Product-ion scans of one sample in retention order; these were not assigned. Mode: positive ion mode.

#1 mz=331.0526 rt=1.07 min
'56.9653': 29
'125.1080': 7
'144.0332': 8
'164.0232': 9
'169.0070': 11
'172.0285': 8
'181.0653': 14
'199.0760': 17
'201.0554': 9
'225.0548': 66
'226.0589': 8
'243.0655': 45
'261.0760': 10
'269.0453': 20
'287.0553': 81
'288.0586': 13
'305.0653': 16
'331.0554': 100

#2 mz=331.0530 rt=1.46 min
'56.9653': 31
'125.1077': 9
'162.0074': 8
'164.0234': 18
'172.0280': 13
'181.0652': 13
'197.0599': 7
'199.0403': 7
'199.0757': 21
'225.0549': 59
'226.0578': 9
'231.0653': 8
'243.0658': 43
'269.0452': 32
'287.0551': 77
'288.0602': 8
'305.0662': 26
'331.0554': 100

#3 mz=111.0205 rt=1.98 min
'55.0548': 4
'68.0499': 3
'70.0655': 4
'70.9421': 3
'77.9990': 10
'78.9992': 3
'79.0181': 4
'82.0528': 3
'82.0653': 4
'83.0493': 4
'83.0605': 8
'87.0042': 35
'88.0043': 100
'89.0020': 36
'97.0096': 35
'98.0073': 13
'100.0244': 3
'105.0035': 4

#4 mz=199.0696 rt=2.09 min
'55.9349': 11
'70.9582': 4
'88.9685': 15
'90.9478': 5
'106.9921': 11
'107.9506': 10
'114.9718': 6
'125.0029': 10
'125.9614': 6
'128.9510': 100
'135.9458': 31
'146.9616': 25
'153.9561': 7
'158.0031': 11
'158.9615': 35
'176.9722': 7
'181.0585': 9
'199.0695': 11

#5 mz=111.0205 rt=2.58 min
'55.0548': 2
'56.9653': 2
'70.0655': 4
'72.9374': 2
'77.9990': 10
'78.9992': 4
'79.0180': 2
'79.9970': 2
'82.0654': 2
'83.0606': 3
'87.0042': 36
'88.0044': 100
'89.0021': 43
'93.0700': 2
'96.0094': 3
'97.0097': 30
'98.0074': 14
'98.9615': 2

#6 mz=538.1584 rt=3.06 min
'113.0236': 3
'123.0266': 6
'153.0548': 14
'161.0599': 56
'162.0634': 5
'175.0755': 8
'179.0708': 5
'191.0530': 3
'195.0660': 16
'221.0811': 100
'222.0843': 11
'264.8802': 3
'285.1124': 7
'365.7487': 3
'423.9133': 3
'483.9729': 3
'516.4927': 3
'517.9521': 3

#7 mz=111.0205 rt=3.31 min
'57.9353': 1
'70.0654': 2
'77.9990': 5
'78.9991': 5
'79.0181': 1
'79.9969': 2
'83.0606': 1
'87.0042': 15
'88.0043': 100
'89.0020': 42
'90.0007': 1
'96.0094': 1
'97.0096': 33
'98.0073': 13
'98.9614': 2

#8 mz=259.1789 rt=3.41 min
'67.0546': 1
'95.0856': 1
'111.0806': 2
'113.0600': 2
'123.0806': 2
'135.1174': 1
'163.1120': 2
'166.0735': 1
'167.0858': 28
'168.0891': 72
'169.0925': 100
'170.0958': 7
'171.0989': 1
'181.1228': 3
'205.1224': 1
'207.8758': 1
'223.1327': 1
'241.1437': 1

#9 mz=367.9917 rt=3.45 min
'153.0287': 5
'155.0004': 5
'181.9516': 5
'182.9958': 16
'206.0115': 100
'207.0151': 10
'207.9913': 5
'208.0070': 27
'214.9850': 5
'220.9988': 7
'224.0217': 28
'226.0175': 7
'232.9858': 36
'238.0012': 9
'239.0091': 12
'247.0383': 11
'264.9887': 22
'324.0012': 22

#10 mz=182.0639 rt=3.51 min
'72.9374': 9
'90.9478': 3
'95.0856': 4
'97.9687': 3
'112.9670': 10
'113.9639': 77
'116.9721': 4
'118.9677': 8
'123.0266': 100
'123.0807': 27
'124.0300': 9
'131.9746': 12
'139.9883': 9
'140.9621': 5
'141.9590': 18
'141.9837': 6
'155.9749': 3
'159.9693': 10

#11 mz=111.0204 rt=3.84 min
'57.9353': 1
'77.9991': 2
'78.9992': 5
'79.9969': 2
'83.0605': 1
'87.0042': 9
'88.0044': 100
'89.0021': 42
'90.0009': 1
'97.0097': 30
'98.0074': 12
'98.9615': 2

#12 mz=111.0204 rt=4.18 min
'77.9989': 3
'78.9992': 4
'79.9968': 2
'87.0042': 8
'88.0043': 100
'89.0020': 43
'97.0096': 29
'98.0073': 12
'98.9614': 2

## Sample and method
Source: Homo sapiens
MS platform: Q Exactive
Study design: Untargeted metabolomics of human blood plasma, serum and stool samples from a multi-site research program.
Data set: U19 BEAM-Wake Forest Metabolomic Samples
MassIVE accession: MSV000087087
